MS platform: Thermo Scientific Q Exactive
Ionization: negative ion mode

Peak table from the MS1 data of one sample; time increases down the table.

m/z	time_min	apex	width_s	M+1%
248.987	17.62	9.9e3	3	-
139.015	17.63	1.4e4	14	-
135.031	17.63	1.4e4	16	-
246.981	17.63	1.4e4	9	-
428.838	17.63	1.1e4	6	-
75.029	17.63	1.0e4	3	-
140.047	17.64	1.4e4	21	-
224.916	17.65	1.3e4	10	-
153.092	17.65	1.2e4	5	-
153.031	17.65	1.1e4	7	-
132.030	17.65	1.0e4	5	-
180.952	17.66	1.9e4	85	-
123.009	17.66	1.6e4	22	-
276.932	17.66	1.4e4	4	-
337.041	17.66	1.3e4	5	-
150.056	17.66	1.1e4	8	-
154.940	17.67	5.4e4	6	-
88.998	17.67	4.8e4	6	-
120.987	17.67	2.0e4	13	-
125.900	17.67	1.4e4	14	-
197.082	17.67	1.4e4	4	-
338.989	17.67	1.3e4	4	-
181.087	17.67	1.3e4	10	-
220.996	17.67	1.1e4	6	-
228.005	17.67	1.0e4	7	-
194.819	17.68	2.3e4	6	-
478.828	17.68	1.9e4	54	-
129.039	17.68	1.4e4	10	-
182.989	17.68	1.1e4	5	-
548.016	17.68	1.0e4	4	-
201.020	17.69	2.0e4	106	-
175.996	17.69	1.2e4	10	-
176.895	17.69	1.1e4	12	-
189.077	17.70	1.5e4	6	-
554.823	17.70	1.5e4	11	-
183.066	17.70	1.4e4	5	-
159.009	17.70	1.3e4	5	-
122.025	17.71	3.4e4	10	-
109.029	17.71	1.4e4	21	-
297.244	17.71	1.4e4	38	-
141.030	17.72	1.3e4	13	-
428.838	17.72	1.2e4	4	-
342.896	17.72	9.2e3	5	-
237.953	17.73	1.1e4	6	-
122.025	17.75	3.8e4	8	-
400.869	17.75	1.7e4	17	-
320.914	17.75	1.7e4	68	-
83.050	17.75	1.6e4	10	-
171.020	17.75	1.2e4	7	-
417.322	17.75	1.1e4	7	-
129.031	17.76	1.4e4	7	-
510.859	17.76	1.3e4	5	-
276.932	17.77	1.2e4	6	-
354.873	17.77	1.1e4	5	-
228.205	17.77	1.1e4	5	-
215.093	17.77	1.0e4	7	-
75.029	17.77	1.0e4	9	-
195.033	17.78	1.3e4	7	-
301.906	17.78	1.3e4	15	-
223.028	17.78	1.2e4	6	-
145.052	17.79	2.0e4	15	-
139.023	17.79	1.8e4	79	-
76.012	17.79	1.7e4	35	-
480.828	17.79	1.4e4	11	-
155.046	17.79	1.3e4	7	-
123.989	17.79	1.2e4	16	-
116.074	17.80	1.2e4	8	-
282.252	17.81	1.6e4	8	-
139.051	17.81	1.4e4	7	-
160.893	17.81	1.4e4	23	-
196.983	17.81	1.3e4	12	-
89.051	17.82	5.2e4	6	-
121.072	17.82	2.2e4	85	-
178.963	17.82	1.7e4	16	-
163.076	17.82	1.3e4	12	-
418.836	17.83	2.1e4	76	-
179.884	17.83	1.6e4	18	-
123.009	17.83	1.5e4	38	-
183.066	17.83	1.2e4	13	-
246.981	17.83	1.1e4	4	-
158.090	17.84	1.6e4	20	-
155.035	17.84	1.5e4	30	-
223.082	17.84	1.5e4	7	-
434.839	17.84	1.0e4	9	-
221.031	17.84	1.0e4	12	-
139.040	17.85	1.3e4	25	-
153.056	17.85	1.2e4	5	-
150.056	17.86	1.4e4	6	-
456.846	17.87	3.6e4	56	-
156.895	17.87	1.2e4	19	-
294.831	17.87	1.2e4	11	-
116.888	17.87	9.5e3	4	-
332.899	17.88	1.5e4	8	-
276.941	17.88	1.5e4	14	-
163.025	17.88	1.1e4	4	-
94.005	17.89	1.3e4	7	-
154.940	17.90	5.7e4	11	-
318.877	17.90	2.0e4	69	-
121.021	17.90	1.5e4	10	-
97.976	17.90	1.1e4	4	-
159.894	17.90	1.1e4	9	-
357.891	17.91	1.3e4	9	-
187.061	17.91	1.3e4	6	-
496.814	17.91	1.2e4	7	-
538.795	17.91	1.1e4	4	-
224.916	17.91	1.1e4	4	-
197.118	17.91	9.5e3	5	-
105.955	17.91	9.3e3	7	-
554.823	17.92	1.5e4	13	-
167.987	17.92	1.4e4	4	-
125.061	17.92	1.4e4	5	-
135.030	17.92	1.3e4	4	-
173.045	17.92	1.1e4	7	-
122.025	17.93	4.0e4	5	-
161.914	17.93	1.4e4	7	-
104.043	17.93	1.3e4	6	-
259.925	17.93	1.2e4	9	-
417.323	17.93	1.0e4	5	-
228.205	17.93	1.0e4	4	-
96.985	17.95	5.8e4	7	-
141.070	17.95	5.5e4	6	-
155.062	17.95	3.8e4	7	-
159.015	17.95	1.2e4	6	-
228.005	17.96	1.2e4	9	-
88.998	17.97	5.2e4	11	-
155.046	17.97	1.2e4	10	-
74.988	17.97	1.0e4	10	-
197.082	17.98	1.5e4	29	-
123.045	17.98	1.5e4	35	-
232.902	17.98	1.4e4	18	-
164.035	17.98	1.3e4	30	-
129.039	17.98	1.2e4	12	-
414.846	17.98	1.1e4	5	-
153.056	17.99	1.5e4	7	-
199.947	18.00	1.7e4	7	-
136.892	18.00	1.4e4	15	-
302.957	18.00	1.2e4	7	-
125.900	18.00	1.2e4	5	-
130.041	18.01	2.1e4	27	-
434.839	18.01	1.5e4	10	-
135.031	18.01	1.5e4	10	-
140.047	18.01	1.4e4	12	-
274.907	18.01	1.2e4	5	-
175.061	18.01	1.0e4	4	-
89.051	18.02	5.1e4	9	-
532.841	18.02	2.1e4	65	-
129.031	18.02	1.8e4	14	-
500.829	18.02	1.4e4	3	-
151.051	18.02	1.4e4	7	-
171.020	18.02	1.3e4	4	-
288.950	18.02	1.2e4	8	-
122.025	18.03	4.2e4	24	-
149.047	18.03	3.2e4	57	-
194.993	18.03	2.3e4	10	-
145.052	18.03	1.8e4	12	-
196.983	18.03	1.5e4	10	-
131.036	18.03	1.5e4	4	-
346.056	18.04	1.6e4	60	-
510.859	18.04	1.5e4	18	-
494.831	18.04	1.4e4	13	-
400.869	18.04	1.3e4	10	-
88.997	18.05	4.5e4	4	-
225.062	18.05	1.5e4	6	-
223.028	18.05	1.2e4	11	-
372.883	18.05	1.2e4	5	-
183.066	18.05	1.1e4	4	-
159.015	18.06	1.4e4	5	-
127.051	18.06	1.2e4	5	-
155.063	18.07	5.6e4	8	-
574.798	18.07	1.8e4	39	-
338.989	18.07	1.6e4	8	-
191.104	18.07	1.4e4	12	-
139.040	18.07	1.3e4	6	-
195.033	18.07	1.3e4	5	-
247.990	18.08	1.3e4	5	-
256.918	18.08	1.3e4	9	-
99.038	18.08	1.3e4	9	-
186.114	18.08	1.2e4	5	-
417.322	18.08	9.1e3	4	-
109.029	18.09	1.3e4	9	-
167.987	18.10	1.2e4	7	-
121.072	18.11	1.5e4	5	-
237.902	18.11	1.2e4	18	-
134.025	18.13	1.4e4	15	-
119.025	18.13	1.2e4	4	-
354.873	18.15	1.3e4	9	-
414.846	18.15	1.1e4	7	-
228.205	18.16	1.2e4	9	-
374.872	18.17	1.8e4	77	-
232.925	18.17	1.4e4	16	-
129.039	18.17	1.4e4	3	-
117.002	18.17	1.3e4	21	-
357.891	18.18	1.6e4	12	-
102.028	18.18	1.4e4	16	-
237.951	18.19	1.3e4	6	-
276.870	18.20	1.7e4	37	-
125.061	18.20	1.5e4	10	-
141.071	18.21	5.8e4	6	-
89.052	18.21	4.6e4	6	-
155.064	18.21	4.6e4	6	-
534.805	18.21	2.0e4	74	-
417.323	18.21	1.6e4	5	-
338.989	18.21	1.5e4	10	-
175.996	18.21	1.3e4	6	-
183.066	18.21	1.2e4	9	-
259.925	18.22	1.3e4	9	-
144.075	18.22	1.2e4	11	-
228.005	18.23	1.5e4	8	-
191.104	18.23	1.2e4	12	-
204.971	18.23	1.2e4	7	-
145.098	18.23	1.1e4	5	-
139.015	18.24	1.6e4	37	-
432.857	18.24	1.5e4	43	-
158.989	18.24	1.4e4	18	-
74.033	18.24	1.3e4	6	-
189.077	18.24	1.1e4	7	-
301.906	18.24	9.7e3	5	-
127.051	18.25	1.5e4	5	-
163.076	18.25	1.5e4	7	-
135.031	18.25	1.4e4	15	-
131.036	18.25	1.4e4	3	-
337.041	18.25	1.3e4	5	-
412.857	18.25	1.3e4	4	-
510.859	18.25	1.2e4	16	-
179.884	18.27	1.6e4	13	-
160.893	18.27	1.0e4	5	-
400.869	18.28	1.4e4	10	-
276.932	18.28	1.1e4	4	-
139.023	18.29	1.5e4	17	-
83.050	18.30	2.2e4	34	-
150.056	18.30	1.4e4	4	-
121.072	18.31	1.9e4	23	-
180.030	18.31	1.7e4	53	-
167.987	18.31	1.4e4	5	-
256.918	18.31	1.4e4	11	-
153.031	18.31	1.3e4	5	-
155.035	18.31	1.1e4	3	-
338.917	18.32	1.7e4	65	-
195.033	18.33	1.1e4	3	-
194.992	18.34	1.9e4	25	-
116.074	18.34	1.2e4	5	-
237.902	18.35	1.5e4	7	-
100.040	18.35	1.4e4	19	-
96.991	18.35	1.1e4	15	-
458.853	18.36	1.3e4	5	-
169.051	18.36	1.2e4	10	-
138.031	18.36	1.1e4	4	-
237.951	18.37	1.4e4	9	-
478.828	18.37	1.2e4	9	-
97.976	18.37	1.0e4	5	-
122.025	18.39	3.8e4	4	-
349.912	18.39	1.5e4	19	-
159.015	18.39	1.4e4	12	-
153.031	18.39	1.3e4	6	-
294.831	18.39	1.2e4	4	-
196.807	18.40	1.4e4	53	-
197.082	18.40	1.3e4	13	-
194.994	18.40	1.3e4	4	-
112.014	18.40	1.2e4	11	-
494.831	18.40	1.2e4	4	-
177.903	18.40	1.2e4	5	-
116.074	18.42	1.2e4	8	-
117.001	18.43	1.5e4	7	-
125.061	18.43	1.3e4	17	-
220.900	18.43	1.3e4	12	-
189.077	18.43	1.3e4	6	-
498.846	18.44	1.8e4	28	-
123.045	18.44	1.3e4	7	-
276.941	18.45	1.4e4	7	-
354.873	18.45	1.4e4	13	-
340.877	18.45	1.2e4	14	-
153.092	18.45	1.1e4	9	-
96.985	18.46	5.9e4	11	-
194.860	18.46	1.3e4	65	-
102.028	18.46	1.1e4	6	-
417.322	18.46	1.0e4	9	-
154.940	18.47	5.9e4	34	-
314.888	18.47	1.5e4	25	-
170.082	18.47	1.4e4	18	-
171.020	18.47	1.2e4	15	-
154.051	18.47	9.8e3	4	-
400.869	18.48	1.3e4	4	-
187.061	18.49	1.4e4	7	-
163.040	18.49	1.4e4	7	-
178.960	18.49	1.1e4	4	-
88.998	18.50	5.5e4	31	-
354.839	18.50	2.0e4	75	-
167.108	18.50	1.8e4	20	-
297.244	18.50	1.7e4	12	-
372.883	18.50	1.3e4	13	-
159.015	18.50	1.1e4	4	-
155.035	18.51	1.4e4	9	-
175.062	18.51	1.1e4	7	-
98.975	18.52	1.3e4	7	-
282.252	18.53	1.8e4	50	-
223.028	18.53	1.1e4	4	-
141.071	18.54	5.1e4	13	-
155.064	18.54	4.1e4	13	-
89.052	18.54	3.6e4	7	-
276.941	18.54	1.2e4	7	-
104.043	18.54	1.1e4	4	-
163.062	18.55	1.7e4	15	-
94.005	18.55	1.6e4	4	-
414.846	18.55	1.3e4	17	-
160.893	18.55	1.3e4	6	-
512.823	18.55	1.1e4	7	-
228.205	18.55	1.0e4	4	-
96.980	18.56	2.2e4	15	-
274.887	18.56	1.6e4	9	-
173.009	18.56	1.5e4	78	-
164.035	18.56	1.2e4	10	-
166.062	18.57	1.6e4	7	-
129.039	18.58	1.6e4	17	-
187.134	18.58	1.3e4	12	-
139.040	18.59	1.5e4	12	-
233.979	18.59	1.3e4	6	-
196.983	18.59	1.2e4	6	-
574.798	18.59	1.2e4	5	-
150.056	18.59	1.1e4	6	-
349.912	18.59	1.1e4	6	-
75.029	18.59	1.1e4	5	-
146.046	18.59	1.1e4	4	-
79.963	18.59	1.0e4	7	-
135.031	18.60	1.7e4	9	-
158.989	18.60	1.4e4	8	-
74.033	18.60	1.2e4	24	-
332.899	18.61	1.7e4	29	-
180.952	18.61	1.4e4	9	-
158.090	18.61	1.4e4	10	-
83.050	18.62	1.7e4	17	-
179.884	18.62	1.5e4	9	-
232.925	18.62	1.5e4	11	-
169.051	18.62	1.3e4	8	-
84.020	18.63	1.3e4	7	-
98.975	18.63	1.1e4	6	-
135.031	18.65	2.2e4	9	-
175.062	18.65	1.5e4	6	-
83.050	18.65	1.5e4	6	-
228.005	18.65	1.3e4	4	-
145.098	18.65	1.1e4	7	-
99.038	18.65	1.1e4	6	-
186.114	18.66	1.4e4	11	-
139.023	18.67	1.5e4	5	-
104.043	18.67	1.1e4	11	-
211.134	18.68	1.9e4	39	-
144.075	18.68	1.5e4	22	-
288.950	18.68	1.4e4	23	-
428.838	18.68	1.3e4	7	-
83.001	18.68	1.1e4	5	-
81.046	18.68	9.9e3	6	-
140.035	18.69	1.4e4	14	-
187.062	18.69	1.1e4	6	-
94.005	18.70	1.8e4	9	-
276.941	18.70	1.3e4	7	-
97.066	18.70	1.3e4	9	-
123.009	18.71	1.6e4	6	-
372.858	18.71	1.0e4	6	-
374.872	18.72	1.6e4	7	-
187.134	18.72	1.2e4	4	-
112.015	18.72	1.2e4	14	-
349.912	18.73	1.5e4	4	-
346.056	18.74	1.4e4	7	-
116.080	18.74	1.4e4	6	-
574.798	18.74	1.2e4	7	-
297.244	18.75	1.4e4	6	-
162.067	18.75	1.2e4	12	-
534.805	18.76	1.8e4	4	-
169.051	18.76	1.4e4	6	-
137.047	18.77	1.5e4	5	-
115.921	18.77	1.2e4	7	-
400.869	18.77	1.1e4	8	-
314.888	18.79	1.8e4	14	-
292.915	18.79	1.3e4	7	-
196.807	18.79	1.1e4	4	-
117.001	18.79	1.0e4	5	-
458.846	18.80	1.4e4	9	-
237.902	18.80	1.4e4	16	-
196.983	18.80	1.1e4	10	-
99.038	18.80	1.1e4	10	-
83.050	18.81	2.3e4	7	-
180.952	18.81	1.5e4	6	-
125.061	18.81	1.4e4	8	-
139.015	18.83	1.3e4	6	-
159.015	18.84	1.6e4	18	-
276.870	18.84	1.4e4	6	-
123.045	18.84	1.3e4	18	-
272.915	18.84	1.2e4	10	-
135.031	18.86	2.1e4	6	-
340.877	18.86	1.3e4	11	-
256.918	18.88	1.7e4	18	-
337.041	18.88	1.4e4	24	-
139.023	18.88	1.2e4	7	-
373.971	18.88	1.1e4	9	-
332.899	18.89	1.4e4	13	-
163.076	18.89	1.4e4	6	-
175.996	18.89	1.3e4	6	-
115.051	18.89	1.3e4	9	-
194.820	18.91	2.2e4	13	-
120.987	18.91	2.1e4	10	-
158.939	18.91	1.3e4	4	-
115.015	18.93	1.3e4	6	-
104.025	18.96	1.6e4	16	-
